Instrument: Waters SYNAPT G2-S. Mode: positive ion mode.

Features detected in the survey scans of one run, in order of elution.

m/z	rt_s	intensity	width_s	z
215.993	270	2.1e2	21	-
196.413	270	2.0e2	9	-
364.910	271	5.1e2	33	-
194.006	271	4.6e2	23	-
145.986	271	4.4e2	22	-
212.017	271	3.5e2	46	-
224.956	271	3.0e2	15	-
305.159	271	2.7e2	11	-
424.898	271	2.6e2	15	-
96.010	271	2.4e2	11	-
327.253	272	1.2e3	294	-
412.856	272	3.7e2	11	-
138.993	272	3.3e2	27	-
182.903	272	2.7e2	33	-
435.168	272	2.5e2	27	-
198.986	272	2.2e2	12	-
254.921	272	1.8e2	8	-
474.833	273	3.0e2	44	-
132.975	273	2.8e2	8	-
184.961	273	2.7e2	22	-
243.922	273	2.6e2	7	-
216.913	273	2.6e2	13	-
209.951	273	2.3e2	14	-
318.166	275	2.4e3	4	-
591.359	275	9.1e2	3	-
286.923	275	6.7e2	11	-
215.922	275	5.5e2	38	-
250.911	275	4.0e2	8	-
114.969	275	3.9e2	10	-
325.920	275	3.4e2	9	-
150.015	275	3.3e2	77	-
176.972	275	3.2e2	30	-
240.878	275	2.6e2	19	-
188.919	275	1.9e2	16	-
280.033	276	4.2e2	13	-
269.920	276	4.1e2	27	-
246.935	276	3.8e2	71	-
383.121	276	3.8e2	10	-
111.010	276	3.0e2	25	-
258.887	276	2.9e2	11	-
204.029	276	2.2e2	6	-
124.087	276	1.9e2	12	-
209.982	277	7.9e2	6	-
158.097	277	5.9e2	12	-
144.044	277	3.6e2	24	-
233.967	277	3.2e2	7	-
244.935	277	3.0e2	10	-
129.950	277	2.9e2	9	-
274.918	277	2.7e2	13	-
98.962	277	2.5e2	4	-
106.964	277	2.1e2	23	-
190.916	277	2.0e2	7	-
551.505	277	2.0e2	9	-
142.962	278	9.4e2	41	-
231.893	278	3.8e2	35	-
200.973	278	3.0e2	13	-
272.934	278	2.7e2	7	-
165.007	278	2.7e2	17	-
239.967	278	2.6e2	15	-
302.934	278	2.6e2	6	-
264.963	278	2.5e2	30	-
178.961	278	2.5e2	6	-
272.944	278	1.9e2	6	-
208.990	279	3.1e2	9	-
286.892	279	2.6e2	8	-
237.934	279	2.4e2	6	-
161.970	280	3.1e2	15	-
223.909	280	3.0e2	30	-
176.938	280	2.7e2	11	-
480.853	280	2.6e2	14	-
139.983	280	2.2e2	10	-
140.995	280	1.7e2	8	-
270.918	281	5.9e2	28	-
145.991	281	3.7e2	35	-
142.993	281	3.7e2	22	-
250.914	281	3.2e2	12	-
89.507	281	2.7e2	8	-
110.020	281	2.5e2	23	-
213.147	281	2.4e2	10	-
88.932	281	2.4e2	22	-
227.060	282	6.2e2	8	-
147.990	282	5.5e2	18	-
258.924	282	4.6e2	12	-
302.894	282	4.0e2	12	-
216.916	282	3.1e2	27	-
183.988	282	3.1e2	29	-
304.896	282	2.8e2	5	-
202.896	282	2.7e2	14	-
348.865	282	2.6e2	8	-
131.952	282	2.4e2	19	-
141.051	282	1.8e2	9	-
348.897	282	1.7e2	7	-
159.007	283	7.9e2	8	-
205.060	283	7.6e2	6	-
245.070	283	4.9e2	8	-
211.094	283	4.8e2	8	-
360.851	283	4.6e2	12	-
152.949	283	4.5e2	10	-
309.947	283	4.3e2	12	-
412.862	283	4.3e2	31	-
362.887	284	2.9e2	18	-
103.017	284	2.3e2	17	-
131.003	284	2.1e2	24	-
329.069	284	1.8e2	9	-
657.368	285	3.1e3	5	1
340.177	285	2.9e3	5	2
329.186	285	1.1e3	6	-
129.953	285	4.8e2	23	-
136.022	285	3.5e2	11	-
525.289	285	3.4e2	12	-
168.014	285	2.8e2	11	-
251.980	285	2.1e2	15	-
144.994	285	2.0e2	9	-
242.922	285	1.5e2	11	-
349.183	287	5.5e2	10	-
224.928	287	4.4e2	10	-
228.895	287	3.6e2	11	-
101.950	287	3.5e2	18	-
213.110	287	3.1e2	10	-
195.968	287	2.7e2	14	-
258.929	287	2.7e2	5	-
234.950	288	3.3e2	8	-
265.905	288	3.2e2	20	-
184.960	288	2.7e2	6	-
423.133	288	2.5e2	13	-
275.940	288	2.5e2	17	-
130.983	288	2.2e2	22	-
181.987	289	6.7e2	20	-
125.964	289	5.6e2	16	-
117.960	289	3.5e2	23	-
480.849	289	3.4e2	9	-
927.746	289	3.4e2	18	1
232.894	289	2.5e2	17	-
396.882	290	4.3e2	25	-
318.869	290	3.5e2	6	-
272.935	290	3.3e2	5	-
328.890	290	3.0e2	35	-
330.853	290	2.6e2	6	-
435.170	290	2.6e2	6	-
159.117	290	2.5e2	15	-
144.967	290	2.3e2	14	-
127.991	290	2.2e2	11	-
139.984	291	5.2e2	6	-
130.018	291	4.8e2	33	-
246.862	291	4.2e2	49	-
347.817	291	2.8e2	6	-
274.918	291	2.6e2	8	-
234.915	291	2.4e2	13	-
60.987	291	2.3e2	13	-
152.953	292	5.4e2	24	-
199.996	292	5.2e2	6	-
231.894	292	4.3e2	24	-
184.986	292	2.6e2	18	-
413.267	292	2.5e2	13	-
266.883	292	2.3e2	5	-
162.459	292	2.2e2	6	-
189.001	292	2.0e2	11	-
190.945	293	2.5e3	251	-
195.957	293	3.3e2	12	-
112.957	293	3.2e2	20	-
263.058	293	3.1e2	8	-
428.838	293	2.5e2	11	-
216.924	293	2.5e2	15	-
268.953	293	2.3e2	22	-
131.002	293	2.3e2	5	-
208.955	294	1.3e3	202	-
142.964	294	9.0e2	4	-
177.008	294	5.0e2	9	-
437.237	294	3.2e2	20	-
169.978	294	3.1e2	79	-
170.990	294	2.7e2	11	-
133.976	294	2.6e2	18	-
175.956	294	2.4e2	12	-
148.940	294	2.1e2	12	-
165.008	294	1.8e2	12	-
701.394	295	2.5e3	4	1
696.437	295	2.0e3	4	-
359.715	295	1.8e3	4	-
340.208	295	9.8e2	3	-
359.185	295	6.2e2	4	-
287.889	295	4.1e2	44	-
224.957	295	3.4e2	18	-
289.927	295	3.2e2	25	-
264.900	295	3.0e2	37	-
424.898	295	2.8e2	18	-
233.967	295	2.6e2	26	-
140.069	295	2.5e2	4	-
350.893	296	1.0e3	68	-
344.876	296	9.5e2	114	-
383.118	296	4.0e2	61	-
244.936	296	3.0e2	10	-
85.064	296	1.9e2	8	-
369.182	297	3.8e2	6	-
328.258	297	3.4e2	15	-
493.352	297	3.3e2	23	-
254.949	297	2.9e2	10	-
202.895	297	2.7e2	8	-
100.957	297	2.6e2	18	-
210.950	298	4.8e2	3	-
228.896	298	4.4e2	26	-
